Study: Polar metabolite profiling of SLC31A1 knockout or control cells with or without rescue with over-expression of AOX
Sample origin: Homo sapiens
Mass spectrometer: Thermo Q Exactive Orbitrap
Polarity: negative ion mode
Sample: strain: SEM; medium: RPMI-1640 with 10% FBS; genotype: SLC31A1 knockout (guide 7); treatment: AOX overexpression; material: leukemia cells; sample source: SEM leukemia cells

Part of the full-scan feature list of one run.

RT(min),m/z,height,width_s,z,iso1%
11.94,407.028,1.2e5,4,-,-
11.94,458.903,1.1e5,12,1,20
11.94,276.988,9.3e4,8,-,-
11.94,260.993,9.3e4,6,-,-
11.94,350.977,8.2e4,5,-,-
11.94,339.993,7.9e4,15,-,-
11.94,235.027,6.8e4,3,-,-
11.95,136.994,1.4e6,18,-,-
11.95,125.007,8.8e5,17,-,-
11.95,125.995,7.4e5,17,-,-
11.95,87.009,6.4e5,5,-,-
11.95,124.994,4.4e5,18,-,-
11.95,156.001,4.0e5,20,-,-
11.95,198.063,3.9e5,11,-,-
11.95,154.006,3.1e5,12,-,-
11.95,98.967,2.4e5,72,-,-
11.95,300.037,1.8e5,3,-,-
11.95,123.994,1.8e5,15,-,-
11.95,503.982,1.6e5,15,-,-
11.95,114.020,1.5e5,31,-,-
11.95,294.994,1.4e5,14,-,-
11.95,150.002,1.4e5,37,-,-
11.95,126.986,1.3e5,17,-,-
11.95,112.999,1.3e5,353,-,-
11.95,375.058,1.3e5,31,-,-
11.95,86.025,1.0e5,32,-,-
11.95,438.059,8.5e4,5,-,-
11.95,336.066,8.2e4,26,-,-
11.95,397.043,8.1e4,5,-,-
11.95,256.047,7.6e4,6,-,-
11.95,275.014,7.5e4,15,-,-
11.95,242.176,6.9e4,43,-,-
11.97,583.118,1.4e5,13,-,-
11.97,338.990,1.1e6,17,-,-
11.97,197.914,4.7e5,9,-,-
11.97,359.026,4.4e5,20,1,19
11.97,122.025,3.3e5,265,-,-
11.97,318.047,2.2e5,40,-,-
11.97,161.036,1.5e5,20,-,-
11.97,497.079,1.0e5,22,-,-
11.97,408.087,7.5e4,24,-,-
11.97,359.062,7.4e4,18,-,-
11.97,541.086,7.1e4,6,-,-
11.97,134.025,6.8e4,11,-,-
11.97,208.019,6.8e4,9,-,-
11.97,288.036,6.8e4,3,-,-
11.99,321.047,3.7e5,22,1,16
12.00,333.047,1.4e6,29,-,-
12.00,197.979,8.2e5,6,-,-
12.00,421.063,5.1e5,15,1,21
12.00,247.010,4.7e5,12,1,2
12.00,139.004,1.5e5,12,-,-
12.00,249.026,9.6e4,11,-,-
12.00,187.025,8.6e4,12,-,-
12.02,453.090,8.4e5,49,1,19
12.02,291.036,2.9e5,58,-,-
12.02,265.020,2.7e5,5,-,-
12.02,201.040,1.4e5,20,-,-
12.02,170.995,1.2e5,34,-,-
12.02,301.021,1.1e5,22,-,-
12.02,481.086,9.4e4,15,-,-
12.02,360.972,6.8e4,15,-,-
12.05,469.085,3.3e5,14,-,-
12.05,357.047,1.3e5,16,-,-
12.05,495.081,1.1e5,11,-,-
12.05,197.970,1.1e5,8,-,-
12.05,148.034,1.1e5,23,-,-
12.05,379.053,1.0e5,14,-,-
12.05,491.105,9.9e4,29,-,-
12.05,604.072,9.8e4,14,-,-
12.05,297.083,7.2e4,11,-,-
12.08,226.018,4.7e5,74,-,-
12.08,449.094,1.6e5,14,1,24
12.08,185.010,1.5e5,23,-,-
12.08,129.056,1.0e5,345,-,-
12.08,121.041,9.8e4,348,-,-
12.08,274.057,9.6e4,10,-,-
12.08,129.092,9.2e4,347,-,-
12.08,143.072,8.0e4,344,-,-
12.08,153.020,8.0e4,120,-,-
12.10,146.025,1.3e5,353,-,-
12.10,485.023,1.1e5,12,-,-
12.10,246.024,1.0e5,17,-,-
12.10,465.090,8.6e4,5,-,-
12.10,439.075,8.2e4,29,-,-
12.10,483.081,7.7e4,14,-,-
12.10,99.020,7.5e4,14,-,-
12.10,159.067,7.5e4,6,-,-
12.13,257.982,4.2e5,5,-,-
12.13,462.061,1.6e5,18,-,-
12.13,189.022,1.6e5,20,-,-
12.13,135.057,1.1e5,226,-,-
12.13,233.155,8.3e4,5,-,-
12.13,197.908,8.1e4,9,-,-
12.13,289.057,7.0e4,23,-,-
12.13,112.004,7.0e4,31,-,-
12.15,461.058,9.4e5,17,-,-
12.15,85.030,3.6e5,35,-,-
12.15,435.079,2.8e5,37,-,-
12.15,263.041,2.2e5,28,-,-
